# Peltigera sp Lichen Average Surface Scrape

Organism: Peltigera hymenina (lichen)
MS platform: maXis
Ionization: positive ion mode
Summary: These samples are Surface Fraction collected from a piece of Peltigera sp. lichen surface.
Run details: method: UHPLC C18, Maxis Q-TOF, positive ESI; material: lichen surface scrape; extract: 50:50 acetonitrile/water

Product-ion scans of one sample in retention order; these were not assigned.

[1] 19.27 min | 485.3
122.1:182; 156.1:149; 160.0:161; 178.8:173; 227.0:136; 243.9:145; 266.0:182; 276.7:194; 311.0:186; 335.2:153; 338.1:157; 349.2:149; 351.7:153; 374.9:190; 381.1:219; 385.2:161; 387.2:153; 410.0:153; 424.4:153; 441.3:264; 442.3:541; 443.3:99; 449.6:173; 479.4:149; 482.3:161; 482.4:190; 482.8:206; 483.3:178; 483.3:111; 483.4:376; 485.1:165; 485.2:145; 485.3:277; 485.3:999

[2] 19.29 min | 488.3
134.5:59; 146.0:42; 148.0:48; 177.1:40; 227.0:55; 228.7:67; 243.9:48; 245.1:39; 297.3:41; 298.7:57; 309.0:39; 320.7:39; 342.2:49; 349.2:36; 351.2:75; 352.9:42; 405.5:42; 406.4:47; 412.4:42; 419.1:60; 427.3:40; 427.3:44; 429.2:46; 437.8:39; 447.4:41; 476.7:46; 485.4:141; 486.2:40; 486.3:89; 486.4:126; 488.3:999; 488.5:40; 488.6:50

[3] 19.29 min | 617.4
131.0:81; 145.1:69; 150.0:84; 159.0:69; 173.1:112; 207.1:78; 214.0:69; 257.2:80; 258.2:73; 263.2:80; 320.9:73; 355.3:70; 383.7:66; 392.2:69; 421.2:62; 430.9:80; 457.4:69; 469.9:75; 480.9:62; 483.0:66; 547.4:64; 562.8:66; 583.4:70; 584.9:64; 586.9:69; 598.5:67; 610.0:66; 613.9:75; 614.4:75; 615.4:94; 615.5:108; 615.5:165; 615.6:106; 617.1:95; 617.4:999; 617.5:111

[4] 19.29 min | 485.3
50.9:144; 90.3:148; 159.0:152; 171.1:175; 203.1:148; 210.1:175; 219.1:194; 243.6:167; 298.2:210; 305.2:148; 335.2:175; 383.2:140; 386.2:183; 391.3:152; 407.9:167; 439.7:245; 441.3:463; 442.3:482; 443.3:159; 450.9:159; 452.5:163; 453.7:155; 464.4:171; 471.8:148; 477.3:144; 482.3:148; 482.3:187; 482.4:144; 482.8:171; 483.3:249; 483.3:163; 483.4:365; 485.0:163; 485.3:233; 485.3:999; 485.5:179

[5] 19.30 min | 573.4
112.9:80; 135.0:84; 145.0:80; 159.0:95; 176.0:88; 227.0:145; 248.6:69; 275.1:99; 281.0:69; 293.1:71; 331.4:104; 345.0:75; 357.1:69; 369.9:73; 371.2:151; 372.2:91; 377.2:88; 412.8:71; 419.2:99; 439.1:145; 439.2:76; 445.8:80; 465.1:84; 487.4:80; 498.9:75; 506.3:78; 507.1:129; 570.2:93; 570.3:102; 570.4:86; 570.5:71; 570.9:138; 571.3:73; 571.4:84; 571.4:119; 573.4:999

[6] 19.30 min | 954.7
86.7:161; 201.0:197; 226.9:334; 242.9:161; 261.1:201; 267.1:165; 269.0:189; 294.9:315; 301.2:157; 323.1:153; 366.9:193; 398.7:181; 437.2:193; 455.1:185; 495.6:161; 498.3:193; 539.4:185; 544.8:177; 572.5:201; 601.2:205; 610.9:161; 641.5:169; 658.5:181; 700.6:169; 717.6:165; 719.8:157; 738.8:157; 758.5:173; 770.8:161; 780.6:165; 815.9:157; 817.6:157; 951.8:224; 952.8:169; 954.7:999; 954.8:161

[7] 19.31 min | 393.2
56.7:28; 66.5:35; 145.8:37; 150.5:31; 154.9:39; 168.4:33; 170.8:29; 173.1:31; 186.0:32; 227.0:34; 243.7:31; 263.3:50; 265.2:23; 292.6:26; 305.5:28; 326.5:34; 327.2:47; 349.2:31; 352.0:29; 354.4:30; 358.3:28; 374.3:29; 379.3:22; 391.3:39; 391.3:41; 393.0:28; 393.2:32; 393.2:999; 393.3:31; 393.3:46; 393.4:26

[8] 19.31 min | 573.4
122.1:64; 124.1:59; 159.0:58; 173.1:140; 189.0:87; 198.0:56; 217.1:85; 227.0:71; 233.0:71; 298.3:63; 305.2:74; 333.0:90; 347.4:64; 349.2:63; 370.9:61; 371.2:99; 376.0:58; 398.3:63; 409.1:61; 437.2:106; 439.9:63; 441.3:58; 443.0:63; 505.0:58; 507.1:79; 507.3:58; 516.2:83; 525.4:79; 531.3:59; 533.0:63; 569.9:66; 570.4:90; 570.7:72; 570.8:71; 571.9:58; 573.4:999

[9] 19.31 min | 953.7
97.7:70; 116.4:85; 148.9:92; 200.9:88; 217.1:76; 266.0:88; 268.0:97; 271.0:83; 281.1:103; 294.9:150; 327.2:78; 337.0:83; 357.2:78; 361.3:70; 362.9:90; 372.2:87; 375.2:70; 385.2:70; 389.2:90; 407.7:87; 430.9:88; 441.3:74; 480.3:103; 535.9:72; 575.4:85; 575.4:92; 583.9:70; 666.9:74; 669.2:74; 744.9:81; 846.7:83; 847.7:110; 898.8:74; 906.8:76; 953.7:999; 953.8:132

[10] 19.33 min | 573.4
130.0:59; 131.6:53; 159.0:114; 173.1:53; 191.0:75; 214.2:52; 227.0:89; 228.0:57; 233.0:54; 256.4:61; 257.1:61; 266.0:60; 271.1:53; 369.2:60; 378.7:61; 389.2:74; 420.3:64; 437.2:68; 446.2:57; 453.9:63; 459.3:60; 473.1:53; 479.5:61; 527.4:67; 529.4:61; 531.3:60; 537.2:53; 554.5:57; 569.4:63; 570.5:66; 570.8:60; 571.4:57; 571.5:57; 571.8:56; 573.4:999; 573.5:126

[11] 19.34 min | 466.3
111.0:88; 159.0:94; 160.1:80; 198.0:84; 226.9:77; 266.0:135; 267.1:122; 340.8:71; 351.2:84; 357.2:96; 398.2:90; 399.2:71; 399.3:71; 399.3:92; 427.3:69; 463.3:51; 463.3:75; 463.3:100; 463.7:86; 464.1:73; 464.3:73; 464.4:179; 466.2:86; 466.3:999; 466.4:94; 466.7:84

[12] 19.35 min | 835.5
47.3:107; 54.4:95; 98.6:105; 108.0:105; 111.7:105; 122.8:99; 159.0:183; 173.1:999; 174.1:105; 175.1:97; 214.9:120; 216.9:93; 227.0:433; 265.9:109; 294.9:120; 301.2:111; 304.2:95; 343.0:101; 355.3:116; 357.1:95; 362.9:297; 371.2:99; 441.3:164; 462.4:95; 472.9:95; 561.5:97; 566.9:194; 634.9:111; 639.5:99; 702.9:141; 770.8:124; 777.7:204; 778.7:156; 780.7:196; 831.8:135; 833.8:240

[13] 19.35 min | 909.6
47.5:82; 122.1:89; 134.0:88; 144.1:112; 146.1:96; 159.0:114; 217.1:124; 226.9:878; 229.0:91; 235.1:79; 243.9:93; 245.1:91; 266.0:137; 294.9:328; 308.1:98; 326.6:112; 362.9:247; 430.9:123; 433.0:89; 437.2:158; 441.3:84; 466.4:95; 493.4:84; 498.9:182; 509.3:81; 510.9:86; 634.9:231; 639.5:133; 669.2:81; 702.9:291; 716.4:86; 770.9:124; 871.1:89; 906.8:112; 909.6:999; 909.8:145

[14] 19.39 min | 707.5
130.1:90; 150.1:127; 166.2:112; 183.1:90; 198.0:92; 215.0:96; 227.0:278; 231.2:112; 282.3:96; 310.3:105; 369.1:101; 409.4:123; 430.9:101; 437.9:103; 504.9:88; 505.2:92; 507.1:96; 566.9:92; 575.1:92; 639.5:999; 640.4:103; 640.5:331; 643.5:110; 643.5:99; 687.6:116; 687.8:94; 690.6:101; 693.3:110; 703.4:103; 703.7:90; 705.1:123; 705.2:342; 705.5:302; 705.6:118; 707.2:701; 707.6:90

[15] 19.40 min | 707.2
131.7:65; 136.1:65; 159.0:181; 161.0:72; 217.0:71; 218.9:80; 221.1:63; 227.0:124; 237.1:69; 293.1:66; 301.0:66; 342.0:66; 362.9:68; 371.2:102; 439.2:66; 499.9:85; 500.1:77; 543.1:66; 566.9:66; 639.5:532; 639.8:69; 640.5:324; 641.5:68; 641.5:101; 642.6:66; 664.4:68; 673.4:69; 682.8:66; 686.7:69; 688.4:71; 692.6:68; 705.2:137; 705.5:165; 705.6:77; 707.2:999; 707.5:88

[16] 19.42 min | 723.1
159.0:155; 177.2:53; 206.5:61; 227.0:106; 253.2:53; 261.1:54; 279.8:56; 282.9:55; 295.0:64; 299.2:58; 305.0:61; 313.0:59; 315.2:56; 340.2:58; 362.9:112; 385.2:53; 441.3:201; 447.9:58; 452.2:65; 454.2:53; 483.4:58; 496.3:62; 521.9:64; 538.6:61; 567.7:60; 581.6:71; 663.4:70; 685.4:999; 686.4:272; 686.9:72; 687.4:149; 707.6:59; 719.6:75; 720.6:54; 722.9:61; 723.1:200

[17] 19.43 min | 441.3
83.9:34; 159.0:36; 227.2:32; 228.7:28; 230.5:39; 261.2:33; 262.9:28; 297.2:41; 311.8:39; 315.2:40; 316.2:31; 322.9:37; 336.6:29; 341.0:30; 343.1:30; 344.4:28; 345.5:47; 352.3:35; 357.2:29; 371.2:116; 372.2:33; 373.9:39; 375.0:32; 404.1:32; 420.2:29; 421.4:32; 424.4:37; 429.1:31; 438.2:38; 438.2:56; 438.4:40; 438.5:34; 439.2:105; 439.4:30; 441.3:999; 441.4:28

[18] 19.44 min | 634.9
59.0:229; 78.0:206; 102.2:166; 128.7:179; 159.0:264; 167.9:161; 187.1:202; 189.4:179; 217.1:166; 217.1:260; 227.0:999; 248.6:242; 253.1:193; 263.2:197; 265.2:175; 271.0:175; 283.3:184; 294.9:166; 325.1:193; 343.1:170; 351.2:161; 362.1:188; 362.9:426; 365.3:166; 417.0:220; 430.9:672; 488.3:220; 498.9:390; 524.3:175; 566.9:211; 570.4:184; 571.4:237; 618.1:184; 632.5:197; 632.6:184; 634.6:264

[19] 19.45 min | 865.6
159.0:83; 173.1:82; 174.1:63; 179.0:103; 184.9:65; 195.0:134; 199.1:68; 203.1:66; 227.0:188; 229.0:70; 239.0:86; 251.2:65; 264.9:63; 287.0:73; 305.0:70; 323.9:73; 325.1:68; 351.1:76; 391.9:77; 437.2:63; 441.3:97; 442.3:74; 442.3:193; 443.3:79; 447.9:136; 465.2:76; 532.9:73; 573.4:63; 584.5:66; 617.9:68; 733.3:65; 795.5:70; 863.8:77; 865.6:999; 865.8:219; 866.0:66

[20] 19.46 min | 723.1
159.0:42; 172.0:44; 227.0:77; 229.0:43; 278.9:49; 301.0:43; 313.1:51; 315.2:52; 334.3:47; 362.9:43; 370.3:47; 370.4:49; 441.3:54; 447.9:43; 448.0:42; 451.2:41; 473.4:46; 473.8:43; 509.0:44; 564.4:43; 625.0:41; 639.6:45; 660.3:59; 673.8:47; 685.4:999; 686.4:346; 686.7:44; 687.4:55; 688.4:43; 694.5:71; 721.2:70; 721.4:47; 721.5:48; 721.5:49; 723.2:358; 723.5:62

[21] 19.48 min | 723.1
153.3:39; 159.0:77; 227.0:120; 229.0:47; 236.2:41; 257.2:48; 290.4:50; 316.2:46; 331.2:38; 358.9:51; 385.2:40; 456.7:44; 462.3:38; 469.9:38; 515.9:42; 547.1:47; 575.2:41; 587.0:38; 590.9:50; 614.5:47; 621.6:40; 639.5:44; 683.9:48; 685.4:999; 686.4:304; 686.5:75; 686.5:41; 687.4:39; 694.9:42; 695.8:39; 720.5:49; 721.2:50; 721.5:133; 723.2:144; 723.2:62; 723.5:48

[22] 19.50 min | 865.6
65.5:74; 82.6:79; 128.6:76; 159.0:72; 200.1:74; 203.2:95; 205.1:88; 227.0:84; 252.0:76; 252.9:138; 294.9:69; 306.9:84; 357.1:114; 362.9:69; 402.0:77; 422.8:74; 439.0:69; 441.3:212; 442.3:142; 447.3:124; 451.3:87; 456.1:79; 472.9:79; 526.8:74; 537.9:92; 557.1:69; 569.2:74; 662.2:72; 728.0:82; 732.9:72; 809.7:69; 828.0:76; 829.8:71; 861.7:92; 865.6:999; 865.7:193

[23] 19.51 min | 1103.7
165.7:96; 217.1:105; 227.0:90; 266.0:116; 294.9:99; 336.7:103; 377.7:92; 390.0:107; 441.3:383; 442.3:85; 472.9:110; 486.6:87; 524.4:99; 543.9:94; 558.9:85; 569.0:87; 639.5:146; 672.5:125; 685.4:999; 685.5:87; 686.4:392; 686.9:87; 720.4:110; 743.4:99; 746.5:107; 765.1:92; 780.2:128; 803.1:110; 813.7:99; 830.8:110; 966.5:92; 993.6:105; 1011.5:96; 1077.3:99; 1103.6:92; 1103.7:107

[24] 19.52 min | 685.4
157.0:18; 226.9:29; 261.1:28; 267.0:15; 310.9:15; 311.6:18; 311.9:19; 349.0:18; 401.9:15; 430.9:23; 441.2:17; 445.3:16; 465.2:19; 472.3:21; 472.7:17; 525.3:17; 534.7:16; 560.4:19; 605.1:16; 608.9:15; 610.9:21; 615.1:15; 615.5:20; 615.5:26; 616.5:18; 650.4:61; 650.9:50; 651.4:46; 651.9:28; 652.4:18; 664.9:22; 683.4:26; 685.3:31; 685.4:999; 685.6:24; 685.8:16

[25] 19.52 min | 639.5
95.0:38; 97.6:42; 105.1:40; 105.3:33; 106.9:33; 109.1:34; 113.7:45; 159.0:36; 166.1:37; 189.3:36; 216.9:38; 225.0:39; 226.9:60; 230.4:48; 266.8:39; 283.3:79; 303.2:33; 311.3:38; 371.2:60; 416.2:43; 439.3:36; 481.7:33; 487.2:38; 538.4:46; 560.3:35; 573.4:51; 605.9:38; 614.9:33; 621.4:38; 637.1:35; 637.1:41; 637.5:55; 637.5:34; 639.4:63; 639.5:999; 639.6:55

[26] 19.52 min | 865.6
159.0:54; 204.1:76; 226.9:186; 235.1:73; 243.9:56; 253.0:54; 270.9:60; 273.2:58; 295.0:90; 327.2:64; 339.5:55; 343.1:58; 362.9:55; 388.4:76; 401.9:64; 422.5:56; 440.2:63; 441.3:125; 442.3:54; 443.3:56; 449.3:55; 490.4:69; 505.2:58; 507.1:59; 524.9:55; 668.0:59; 694.4:55; 727.8:56; 857.4:58; 861.5:59; 863.0:63; 863.5:56; 863.7:68; 863.8:55; 865.6:999; 865.7:222

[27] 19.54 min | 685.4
130.0:15; 159.0:22; 208.0:13; 217.1:14; 227.0:33; 266.0:34; 267.0:14; 287.3:14; 291.2:19; 310.2:20; 373.3:15; 375.3:18; 385.2:14; 439.2:13; 449.5:14; 473.1:15; 489.4:14; 529.3:23; 537.9:14; 551.3:14; 572.2:14; 615.5:21; 650.4:43; 650.9:49; 651.4:36; 651.9:14; 664.5:15; 669.2:15; 677.0:14; 682.5:16; 683.0:17; 683.4:32; 683.5:22; 683.6:19; 683.6:34; 685.4:999

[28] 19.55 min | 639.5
50.3:51; 71.2:53; 94.6:42; 123.1:47; 133.1:56; 167.0:43; 213.0:50; 219.1:45; 227.0:53; 241.9:43; 283.3:118; 301.2:45; 311.3:51; 329.2:48; 340.2:42; 362.9:43; 407.3:42; 414.7:42; 438.2:47; 441.3:55; 484.0:41; 499.9:49; 506.9:44; 507.1:43; 580.9:42; 601.5:50; 603.9:47; 619.5:43; 626.1:44; 634.0:42; 636.5:82; 637.4:46; 637.4:55; 637.6:43; 639.1:41; 639.5:999

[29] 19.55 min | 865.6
84.2:50; 149.8:61; 154.4:65; 154.8:49; 174.1:52; 176.1:65; 180.0:55; 189.0:54; 201.1:55; 206.1:57; 226.9:185; 245.7:57; 251.0:60; 349.9:56; 359.4:65; 440.9:56; 441.3:111; 455.3:51; 531.1:54; 537.9:56; 559.5:69; 593.0:56; 594.0:61; 613.4:77; 664.8:50; 685.4:92; 701.4:59; 733.8:55; 741.6:65; 760.7:55; 795.6:64; 862.8:90; 863.7:57; 865.5:60; 865.6:999; 865.7:143

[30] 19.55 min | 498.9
63.7:87; 86.0:72; 97.6:74; 105.9:69; 113.9:74; 114.6:65; 135.0:70; 137.4:92; 141.0:102; 154.6:74; 159.0:169; 161.0:74; 192.1:90; 209.2:65; 227.0:999; 229.0:69; 252.9:67; 264.2:75; 294.9:147; 315.2:69; 320.9:87; 362.9:202; 369.0:60; 430.9:112; 435.0:67; 441.3:72; 442.3:135; 451.4:85; 455.1:67; 459.4:69; 466.8:95; 477.4:79; 495.4:72; 496.3:176; 496.3:87; 497.4:67
